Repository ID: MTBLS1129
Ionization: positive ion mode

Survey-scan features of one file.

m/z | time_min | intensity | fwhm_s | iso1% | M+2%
189.163 | 7.68 | 2.1e4 | 4 | 16 | -
789.622 | 7.68 | 1.7e4 | 10 | - | -
778.534 | 7.68 | 1.6e4 | 4 | 28 | -
163.148 | 7.68 | 1.6e4 | 4 | - | -
543.478 | 7.68 | 1.4e4 | 3 | 41 | -
744.594 | 7.68 | 1.3e4 | 11 | 45 | -
803.522 | 7.68 | 1.2e4 | 4 | - | -
621.437 | 7.68 | 1.2e4 | 64 | - | -
344.242 | 7.68 | 1.2e4 | 4 | - | -
546.489 | 7.68 | 1.1e4 | 4 | - | -
105.069 | 7.68 | 1.1e4 | 4 | - | -
135.116 | 7.68 | 1.0e4 | 5 | - | -
119.085 | 7.68 | 9.9e3 | 4 | - | -
203.179 | 7.68 | 9.9e3 | 4 | - | -
165.125 | 7.68 | 9.0e3 | 4 | - | -
858.591 | 7.68 | 8.6e3 | 4 | - | -
753.576 | 7.68 | 8.1e3 | 3 | - | -
750.532 | 7.68 | 7.1e3 | 4 | 40 | -
217.104 | 7.68 | 7.1e3 | 4 | - | -
547.480 | 7.68 | 6.8e3 | 6 | - | -
814.639 | 7.68 | 6.3e3 | 10 | - | -
359.238 | 7.68 | 5.5e3 | 9 | - | -
709.495 | 7.68 | 5.4e3 | 8 | - | -
542.492 | 7.68 | 5.3e3 | 4 | - | -
322.272 | 7.68 | 5.3e3 | 3 | - | -
725.828 | 7.68 | 4.3e4 | 4 | 10 | -
319.196 | 7.68 | 3.7e4 | 3 | 18 | -
461.201 | 7.68 | 3.0e4 | 3 | 19 | -
184.073 | 7.68 | 2.6e4 | 43 | - | -
175.148 | 7.68 | 2.5e4 | 4 | 14 | -
161.132 | 7.68 | 2.2e4 | 4 | - | -
724.515 | 7.68 | 2.1e4 | 5 | - | -
742.537 | 7.68 | 1.9e4 | 4 | - | -
193.159 | 7.68 | 1.8e4 | 4 | - | -
796.590 | 7.68 | 1.7e4 | 4 | - | -
147.116 | 7.68 | 1.7e4 | 4 | - | -
876.565 | 7.68 | 1.6e4 | 5 | 44 | -
207.174 | 7.68 | 1.5e4 | 4 | 21 | -
793.553 | 7.68 | 1.5e4 | 3 | - | -
707.371 | 7.68 | 1.5e4 | 4 | - | -
149.132 | 7.68 | 1.5e4 | 4 | - | -
263.530 | 7.68 | 1.5e4 | 3 | - | -
133.101 | 7.68 | 1.5e4 | 3 | - | -
639.391 | 7.68 | 1.0e4 | 5 | - | -
360.219 | 7.68 | 8.9e3 | 3 | - | -
91.054 | 7.68 | 8.5e3 | 4 | - | -
303.216 | 7.68 | 8.1e3 | 3 | - | -
561.485 | 7.68 | 7.8e3 | 3 | - | -
577.518 | 7.68 | 7.2e3 | 13 | 55 | -
406.263 | 7.68 | 6.7e3 | 24 | - | -
181.161 | 7.68 | 6.1e3 | 3 | - | -
613.476 | 7.68 | 5.4e3 | 7 | - | -
414.267 | 7.68 | 5.3e3 | 8 | - | -
732.550 | 7.69 | 4.3e4 | 10 | - | -
794.589 | 7.69 | 3.0e4 | 4 | - | -
666.480 | 7.69 | 2.8e4 | 4 | 36 | 15
465.235 | 7.69 | 2.6e4 | 3 | - | -
760.863 | 7.69 | 2.4e4 | 9 | - | -
836.610 | 7.69 | 2.2e4 | 4 | 37 | 16
393.199 | 7.69 | 1.6e4 | 4 | 20 | -
835.658 | 7.69 | 1.6e4 | 4 | - | -
443.251 | 7.69 | 1.5e4 | 6 | - | -
790.561 | 7.69 | 1.4e4 | 4 | 31 | 62
808.867 | 7.69 | 1.3e4 | 4 | - | -
179.143 | 7.69 | 1.3e4 | 4 | - | -
764.547 | 7.69 | 1.3e4 | 4 | - | -
518.320 | 7.69 | 1.2e4 | 3 | - | -
221.227 | 7.69 | 1.2e4 | 4 | - | -
729.525 | 7.69 | 9.2e3 | 3 | - | -
341.161 | 7.69 | 8.9e3 | 6 | - | -
848.540 | 7.69 | 8.9e3 | 5 | - | -
264.411 | 7.69 | 8.4e3 | 3 | - | -
109.101 | 7.69 | 8.0e3 | 4 | - | -
813.674 | 7.69 | 7.4e3 | 8 | - | -
718.577 | 7.69 | 7.2e3 | 12 | 48 | 57
735.587 | 7.69 | 7.0e3 | 5 | - | -
550.425 | 7.69 | 6.6e3 | 3 | - | -
818.594 | 7.69 | 6.4e3 | 5 | - | -
167.144 | 7.69 | 5.9e3 | 4 | - | -
709.376 | 7.69 | 5.4e3 | 4 | - | -
334.163 | 7.69 | 5.4e3 | 5 | - | -
697.525 | 7.69 | 5.2e3 | 2 | - | -
297.276 | 7.69 | 5.2e3 | 4 | - | -
766.569 | 7.69 | 4.0e4 | 4 | 33 | -
335.166 | 7.69 | 3.2e4 | 5 | 24 | -
802.534 | 7.69 | 3.0e4 | 3 | - | -
746.597 | 7.69 | 2.4e4 | 10 | 38 | -
783.074 | 7.69 | 1.7e4 | 4 | - | -
740.553 | 7.69 | 1.5e4 | 5 | - | -
752.535 | 7.69 | 1.4e4 | 6 | - | -
816.585 | 7.69 | 1.2e4 | 5 | 38 | -
854.560 | 7.69 | 1.1e4 | 4 | - | -
772.615 | 7.69 | 9.5e3 | 5 | - | -
799.519 | 7.69 | 7.4e3 | 6 | 49 | -
627.428 | 7.69 | 7.0e3 | 2 | 57 | -
123.115 | 7.69 | 6.7e3 | 2 | - | -
709.368 | 7.69 | 6.3e3 | 3 | - | -
95.085 | 7.69 | 5.5e3 | 5 | - | -
774.613 | 7.69 | 5.3e3 | 10 | - | -
469.230 | 7.70 | 4.0e4 | 4 | 20 | -
824.538 | 7.70 | 1.1e4 | 4 | - | -
121.101 | 7.70 | 9.1e3 | 4 | - | -
822.526 | 7.70 | 6.2e3 | 6 | - | -
362.244 | 7.70 | 5.4e3 | 3 | - | -
447.248 | 7.70 | 3.9e4 | 13 | 18 | -
824.551 | 7.70 | 1.1e4 | 8 | - | -
600.395 | 7.70 | 9.2e3 | 2 | 38 | -
546.361 | 7.70 | 8.7e3 | 1 | - | -
641.377 | 7.70 | 6.0e3 | 6 | - | -
247.241 | 7.71 | 3.5e4 | 3 | 17 | -
379.281 | 7.71 | 2.0e4 | 3 | 22 | -
361.235 | 7.71 | 1.9e4 | 10 | - | -
441.251 | 7.71 | 1.0e4 | 3 | 24 | -
283.261 | 7.71 | 1.0e4 | 3 | - | -
429.298 | 7.72 | 3.1e4 | 3 | 23 | -
407.314 | 7.72 | 2.4e4 | 1 | 26 | -
353.264 | 7.73 | 1.6e4 | 3 | - | -
415.234 | 7.73 | 9.9e3 | 3 | 27 | -
185.115 | 7.73 | 7.7e3 | 26 | - | -
427.356 | 7.74 | 2.4e4 | 3 | - | -
538.338 | 7.74 | 8.5e3 | 3 | - | -
428.354 | 7.74 | 8.3e3 | 3 | - | -
583.323 | 7.75 | 2.2e4 | 15 | 29 | -
565.312 | 7.76 | 1.5e4 | 14 | - | -
407.255 | 7.76 | 1.9e4 | 10 | - | -
645.296 | 7.76 | 1.3e4 | 15 | - | -
383.201 | 7.77 | 6.2e3 | 8 | - | -
381.204 | 7.78 | 5.9e3 | 3 | - | -
510.353 | 7.78 | 2.6e4 | 3 | 22 | -
210.128 | 7.79 | 6.9e3 | 3 | - | -
512.503 | 7.79 | 2.5e4 | 3 | 28 | -
256.263 | 7.79 | 5.3e3 | 4 | - | -
331.262 | 7.81 | 3.7e4 | 3 | 21 | -
387.182 | 7.81 | 8.5e3 | 3 | - | -
375.225 | 7.81 | 3.5e4 | 3 | - | -
341.303 | 7.82 | 3.2e4 | 14 | - | -
441.251 | 7.82 | 2.6e4 | 4 | 24 | -
554.416 | 7.82 | 2.0e4 | 3 | 62 | -
368.285 | 7.82 | 9.0e3 | 3 | 63 | -
713.442 | 7.82 | 7.7e3 | 16 | 40 | -
376.272 | 7.82 | 4.2e4 | 3 | 11 | -
283.265 | 7.82 | 2.7e4 | 3 | - | -
385.261 | 7.82 | 1.6e4 | 3 | 48 | -
104.107 | 7.82 | 1.5e4 | 6 | - | -
538.343 | 7.82 | 1.1e4 | 26 | - | -
227.627 | 7.82 | 1.0e4 | 4 | 29 | -
437.193 | 7.82 | 9.3e3 | 7 | 28 | -
386.260 | 7.82 | 9.2e3 | 3 | 41 | -
425.277 | 7.82 | 6.6e3 | 2 | 36 | -
339.621 | 7.82 | 6.3e3 | 2 | - | -
362.237 | 7.82 | 5.9e3 | 15 | - | -
825.477 | 7.82 | 5.4e3 | 5 | 57 | -
135.116 | 7.82 | 5.3e3 | 4 | - | -
577.912 | 7.82 | 5.2e3 | 4 | 28 | -
536.370 | 7.83 | 3.8e4 | 3 | - | -
494.315 | 7.83 | 1.2e4 | 24 | - | -
744.576 | 7.83 | 7.1e3 | 4 | - | -
765.543 | 7.83 | 6.6e3 | 3 | - | -
822.466 | 7.83 | 1.9e4 | 3 | 50 | -
558.351 | 7.84 | 1.3e4 | 4 | - | -
743.554 | 7.84 | 6.5e3 | 4 | - | -
289.254 | 7.84 | 2.6e4 | 3 | - | -
701.501 | 7.84 | 5.3e3 | 3 | - | -
351.226 | 7.85 | 3.5e4 | 4 | 19 | -
600.400 | 7.85 | 3.3e4 | 3 | 28 | 6
766.565 | 7.85 | 1.0e4 | 4 | - | -
271.242 | 7.85 | 7.9e3 | 3 | - | -
345.208 | 7.85 | 7.7e3 | 4 | 23 | -
495.243 | 7.85 | 6.6e3 | 7 | - | -
361.182 | 7.86 | 1.4e4 | 2 | - | -
419.214 | 7.86 | 6.4e3 | 4 | - | -
769.579 | 7.86 | 5.9e3 | 10 | - | -
539.348 | 7.87 | 3.3e4 | 3 | 28 | 8
473.262 | 7.87 | 1.3e4 | 8 | - | -
559.130 | 7.87 | 2.7e4 | 3 | 46 | 33
371.100 | 7.87 | 2.3e4 | 3 | - | -
355.069 | 7.87 | 1.9e4 | 3 | 30 | -
372.099 | 7.87 | 7.7e3 | 2 | - | -
100.510 | 7.88 | 6.2e3 | 21 | - | -
196.314 | 7.89 | 6.4e3 | 24 | - | -
343.788 | 7.89 | 7.4e3 | 13 | - | -
90.507 | 7.90 | 4.3e4 | 22 | - | -
91.505 | 7.90 | 1.6e4 | 23 | - | -
143.959 | 7.90 | 1.0e4 | 22 | - | -
194.153 | 7.90 | 1.8e4 | 148 | - | -
534.373 | 7.90 | 1.1e4 | 5 | 28 | -
199.188 | 7.91 | 9.1e3 | 110 | - | -
512.384 | 7.91 | 8.5e3 | 5 | 29 | -
234.040 | 7.92 | 1.4e4 | 22 | 15 | -
99.513 | 7.92 | 1.2e4 | 22 | - | -
665.464 | 7.92 | 8.0e3 | 81 | - | -
165.990 | 7.92 | 1.1e4 | 26 | - | -
551.348 | 7.92 | 8.5e3 | 3 | - | -
100.957 | 7.92 | 7.6e3 | 26 | - | -
142.989 | 7.92 | 6.4e3 | 19 | - | -
186.980 | 7.93 | 6.8e3 | 21 | - | -
565.364 | 7.93 | 2.2e4 | 3 | 31 | 9
488.357 | 7.94 | 3.3e4 | 73 | 25 | 5
98.961 | 7.94 | 1.9e4 | 23 | - | -
140.996 | 7.94 | 1.5e4 | 25 | - | -
